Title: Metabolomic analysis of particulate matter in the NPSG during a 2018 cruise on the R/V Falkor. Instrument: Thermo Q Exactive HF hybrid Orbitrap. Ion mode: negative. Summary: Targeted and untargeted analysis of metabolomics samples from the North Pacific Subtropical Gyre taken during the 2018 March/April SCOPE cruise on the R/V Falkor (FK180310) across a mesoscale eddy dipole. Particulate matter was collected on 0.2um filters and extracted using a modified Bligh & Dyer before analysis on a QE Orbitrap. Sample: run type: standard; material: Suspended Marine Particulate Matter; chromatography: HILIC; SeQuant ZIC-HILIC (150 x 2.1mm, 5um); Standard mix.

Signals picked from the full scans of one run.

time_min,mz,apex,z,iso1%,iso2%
0.13,293.180,1.8e6,-,-,-
0.13,227.202,1.7e6,-,-,-
0.13,61.017,1.5e6,-,-,-
0.13,271.228,1.4e6,-,-,-
0.13,121.029,1.4e6,-,-,-
0.13,129.091,1.2e6,-,-,-
0.13,68.995,1.1e6,-,-,-
0.13,89.023,9.8e5,-,-,-
0.13,84.990,9.5e5,-,-,-
0.13,187.097,9.4e5,-,-,-
0.13,138.019,8.6e5,-,-,-
0.13,185.154,8.2e5,-,-,-
0.15,255.233,3.0e7,1,17,-
0.15,311.169,3.0e7,1,20,5
0.15,325.185,2.1e7,1,19,4
0.15,283.265,2.0e7,1,19,-
0.15,297.153,1.5e7,1,16,5
0.15,265.148,8.7e6,1,13,-
0.15,60.016,4.5e6,-,-,-
0.15,339.200,3.8e6,1,22,-
0.15,199.170,3.5e6,1,12,-
0.15,269.213,2.6e6,1,19,-
0.15,281.249,2.5e6,-,-,-
0.15,285.208,1.4e6,-,-,-
0.15,299.259,1.1e6,-,-,-
0.15,313.239,1.1e6,-,-,-
0.15,248.080,9.6e5,-,-,-
0.15,165.019,9.4e5,-,-,-
0.15,114.935,8.7e5,-,-,-
0.19,212.075,4.6e7,1,10,4
0.19,156.012,2.4e6,-,-,-
0.19,60.983,8.4e5,-,-,-
0.24,61.001,9.4e5,-,-,-
0.27,107.035,3.4e6,-,-,-
0.27,145.051,1.2e6,-,-,-
0.33,61.987,2.8e6,-,-,-
0.33,60.983,8.5e5,-,-,-
0.49,194.905,8.9e5,-,-,-
0.55,145.051,9.9e5,-,-,-
0.76,248.973,3.6e7,1,2,-
0.76,132.056,1.7e6,-,-,-
0.76,120.056,9.5e5,-,-,-
0.76,130.040,8.2e5,-,-,-
0.87,145.051,1.1e6,-,-,-
0.88,60.983,9.8e5,-,-,-
0.93,61.001,1.0e6,-,-,-
1.03,166.054,8.1e5,-,-,-
1.14,61.001,1.1e6,-,-,-
1.16,106.040,9.3e6,1,5,-
1.16,107.035,2.3e6,-,-,-
1.16,145.051,1.1e6,-,-,-
1.16,82.040,9.4e5,-,-,-
1.19,60.983,7.9e5,-,-,-
1.28,60.983,8.9e5,-,-,-
1.51,83.024,2.4e6,-,-,-
1.51,109.040,1.7e6,-,-,-
1.51,255.047,9.8e5,-,-,-
1.51,264.064,9.6e5,-,-,-
1.52,65.013,9.2e5,-,-,-
1.52,82.040,8.1e5,-,-,-
1.58,60.983,1.0e6,-,-,-
1.67,116.928,2.0e6,-,-,-
1.67,60.983,9.4e5,-,-,-
1.74,387.109,1.5e6,1,23,-
1.77,157.123,8.6e5,-,-,-
1.78,358.262,8.7e5,-,-,-
1.80,106.040,1.5e7,1,6,-
1.80,107.035,4.2e6,-,-,-
1.80,83.024,4.2e6,-,-,-
1.80,109.040,3.0e6,-,-,-
1.80,132.056,2.3e6,-,-,-
1.80,91.029,2.1e6,-,-,-
1.80,145.051,1.7e6,-,-,-
1.80,65.013,1.3e6,-,-,-
1.80,92.024,1.3e6,-,-,-
1.80,105.045,1.2e6,-,-,-
1.80,136.051,1.1e6,-,-,-
1.80,130.040,1.0e6,-,-,-
1.80,131.035,9.9e5,-,-,-
1.80,68.013,9.6e5,-,-,-
1.80,82.029,9.4e5,-,-,-
1.80,171.067,9.3e5,-,-,-
1.80,134.035,9.0e5,-,-,-
1.80,118.040,8.8e5,-,-,-
1.80,148.051,8.7e5,-,-,-
1.80,159.067,8.5e5,-,-,-
1.80,133.051,8.1e5,-,-,-
1.80,157.051,8.0e5,-,-,-
1.80,121.051,7.9e5,-,-,-
1.99,116.928,1.7e6,-,-,-
1.99,60.983,1.2e6,-,-,-
2.10,105.045,8.7e5,-,-,-
2.10,120.056,8.2e5,-,-,-
2.12,106.040,9.2e6,1,5,-
2.12,83.024,2.0e6,-,-,-
2.12,132.056,1.3e6,-,-,-
2.12,109.040,1.3e6,-,-,-
2.12,91.029,1.2e6,-,-,-
2.12,145.051,8.4e5,-,-,-
2.15,277.130,1.6e6,1,13,-
2.15,115.075,1.1e6,-,-,-
2.16,91.021,1.6e6,-,-,-
2.18,171.012,8.3e6,1,8,4
2.21,61.987,3.0e6,-,-,-
2.25,60.983,1.0e6,-,-,-
2.27,106.040,8.5e6,-,-,-
2.27,107.035,2.3e6,-,-,-
2.27,132.056,1.6e6,-,-,-
2.27,91.029,9.9e5,-,-,-
2.27,145.051,9.4e5,-,-,-
2.27,130.040,8.6e5,-,-,-
2.27,105.045,8.1e5,-,-,-
2.27,120.056,8.0e5,-,-,-
2.31,74.993,2.5e6,-,-,-
2.31,116.928,1.6e6,-,-,-
2.52,116.928,1.6e6,-,-,-
2.55,83.024,3.1e6,-,-,-
2.55,91.029,1.3e6,-,-,-
2.56,60.983,8.9e5,-,-,-
2.61,145.051,9.0e5,-,-,-
2.62,106.040,9.7e6,-,-,-
2.62,107.035,2.4e6,-,-,-
2.62,132.056,1.7e6,-,-,-
2.62,120.056,8.5e5,-,-,-
2.62,105.045,8.2e5,-,-,-
2.62,118.040,8.1e5,-,-,-
2.65,60.008,1.7e6,-,-,-
2.70,106.040,1.1e7,1,6,-
2.70,83.024,4.0e6,-,-,-
2.70,107.035,3.6e6,-,-,-
2.70,109.040,2.8e6,1,7,-
2.70,91.029,1.7e6,-,-,-
2.70,145.051,1.4e6,-,-,-
2.70,65.013,1.1e6,-,-,-
2.70,82.040,1.1e6,-,-,-
2.70,92.024,1.1e6,-,-,-
2.70,68.013,1.0e6,-,-,-
2.70,82.029,8.2e5,-,-,-
2.70,81.045,8.1e5,-,-,-
2.82,145.051,1.1e6,-,-,-
2.87,114.935,1.7e6,-,-,-
2.88,61.001,8.1e5,-,-,-
2.90,116.933,1.3e6,-,-,-
2.91,60.983,1.0e6,-,-,-
2.93,129.060,1.4e6,-,-,-
3.05,426.839,1.5e6,-,-,-
3.05,428.837,1.3e6,-,-,-
3.06,114.935,1.1e7,-,-,-
3.06,203.869,2.5e6,-,-,-
3.06,205.867,2.3e6,-,-,-
3.08,106.040,1.0e7,-,-,-
3.08,107.035,2.8e6,-,-,-
3.08,91.029,1.5e6,-,-,-
3.08,65.013,1.1e6,-,-,-
3.08,92.024,1.1e6,-,-,-
3.08,82.040,1.0e6,-,-,-
3.09,61.001,1.2e6,-,-,-
3.11,116.933,4.7e6,-,-,-
3.15,132.056,1.6e6,1,8,-
3.17,83.024,2.5e6,-,-,-
3.24,337.907,6.8e6,-,-,-
3.24,339.905,2.9e6,-,-,-
3.24,560.877,8.0e5,-,-,-
3.28,60.983,9.3e5,-,-,-
3.35,116.933,2.0e6,-,-,-
3.41,255.233,3.2e6,1,17,-
3.41,283.265,2.7e6,1,18,-
3.41,311.169,1.8e6,-,-,-
3.41,325.185,1.1e6,-,-,-
3.46,61.017,8.7e5,-,-,-
3.48,60.983,9.8e5,-,-,-
3.49,115.026,1.6e6,-,-,-
3.51,114.019,8.2e5,-,-,-
3.62,109.040,1.9e6,-,-,-
3.62,132.056,1.3e6,-,-,-
3.62,145.051,9.8e5,-,-,-
3.62,120.056,8.4e5,-,-,-
3.62,65.013,8.0e5,-,-,-
3.63,106.040,9.2e6,1,6,-
3.63,107.035,2.2e6,-,-,-
3.63,91.029,1.3e6,-,-,-
3.71,255.233,3.0e6,-,-,-
3.71,283.265,2.3e6,1,18,-
3.71,311.169,1.4e6,-,-,-
3.71,325.185,1.0e6,-,-,-
3.71,157.123,1.0e6,-,-,-
3.72,61.001,1.2e6,-,-,-
3.83,134.046,1.9e6,-,-,-
3.89,106.040,1.2e7,1,5,-
3.89,83.024,3.8e6,-,-,-
3.89,107.035,3.3e6,-,-,-
3.89,109.040,2.7e6,-,-,-
3.89,91.029,1.7e6,-,-,-
3.89,132.056,1.7e6,-,-,-
3.89,145.051,1.6e6,-,-,-
3.89,92.024,1.2e6,-,-,-
3.89,65.013,1.1e6,-,-,-
3.89,68.013,1.1e6,-,-,-
3.89,82.040,1.1e6,-,-,-
3.89,82.029,8.9e5,-,-,-
